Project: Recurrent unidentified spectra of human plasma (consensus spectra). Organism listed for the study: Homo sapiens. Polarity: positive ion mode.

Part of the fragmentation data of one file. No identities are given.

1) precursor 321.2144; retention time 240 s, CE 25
(62.060, 58)  (102.091, 343)  (154.086, 725)  (171.113, 64)  (172.097, 999)  (173.100, 80)  (184.120, 104)  (196.145, 73)  (197.128, 186)  (214.155, 56)  (215.139, 56)  (256.184, 136)  (258.843, 184)  (263.160, 97)  (270.181, 64)  (288.192, 95)  (301.715, 232)  (302.217, 66)

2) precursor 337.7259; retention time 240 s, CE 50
(58.065, 210)  (82.065, 44)  (102.091, 705)  (110.060, 40)  (110.096, 107)  (126.091, 52)  (153.102, 85)  (154.086, 999)  (155.089, 75)  (171.113, 53)  (172.097, 80)  (196.145, 81)  (197.128, 365)  (198.132, 32)  (215.139, 66)  (240.171, 108)

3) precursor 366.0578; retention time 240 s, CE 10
(205.097, 5)  (247.107, 7)  (286.101, 33)  (324.986, 6)  (349.030, 10)  (366.057, 999)

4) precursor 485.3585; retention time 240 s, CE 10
(359.205, 6)  (485.358, 999)

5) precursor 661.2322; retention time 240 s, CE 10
(496.185, 13)  (597.234, 6)  (661.231, 999)

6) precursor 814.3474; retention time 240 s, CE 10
(80.944, 10)  (184.070, 8)  (814.347, 999)

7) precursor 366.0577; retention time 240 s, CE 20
(269.074, 299)  (270.078, 30)  (286.101, 972)  (287.104, 101)  (349.031, 138)  (366.057, 999)

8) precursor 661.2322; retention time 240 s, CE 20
(165.069, 62)  (166.053, 204)  (276.101, 364)  (329.117, 98)  (333.123, 208)  (386.138, 252)  (432.188, 35)  (468.191, 190)  (496.186, 413)  (497.190, 40)  (552.176, 75)  (562.197, 30)  (597.233, 247)  (598.237, 35)  (626.194, 81)  (643.221, 49)  (644.207, 31)  (661.232, 999)

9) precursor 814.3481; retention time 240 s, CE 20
(80.944, 13)  (110.067, 5)  (184.070, 41)  (301.147, 10)  (420.197, 57)  (438.207, 63)  (456.218, 21)  (496.192, 7)  (514.203, 140)  (515.206, 13)  (553.235, 57)  (554.237, 7)  (610.257, 19)  (699.319, 23)  (796.336, 45)  (797.328, 16)  (814.347, 999)

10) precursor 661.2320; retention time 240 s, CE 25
(56.050, 86)  (165.069, 420)  (166.053, 938)  (212.103, 117)  (259.075, 145)  (269.125, 93)  (276.101, 999)  (329.116, 346)  (333.123, 701)  (359.135, 115)  (386.138, 406)  (432.188, 95)  (468.191, 477)  (496.186, 359)  (524.181, 83)  (597.234, 230)  (626.194, 98)  (661.231, 299)

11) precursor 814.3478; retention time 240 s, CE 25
(80.944, 77)  (110.068, 116)  (156.073, 57)  (184.070, 223)  (231.121, 131)  (253.090, 62)  (301.148, 61)  (420.197, 559)  (438.207, 284)  (456.218, 129)  (496.192, 104)  (514.203, 655)  (515.206, 66)  (553.235, 278)  (610.256, 109)  (699.320, 89)  (796.337, 141)  (814.347, 999)

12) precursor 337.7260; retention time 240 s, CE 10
(265.189, 115)  (273.702, 12)  (328.721, 245)  (329.222, 75)  (329.724, 13)  (337.726, 999)
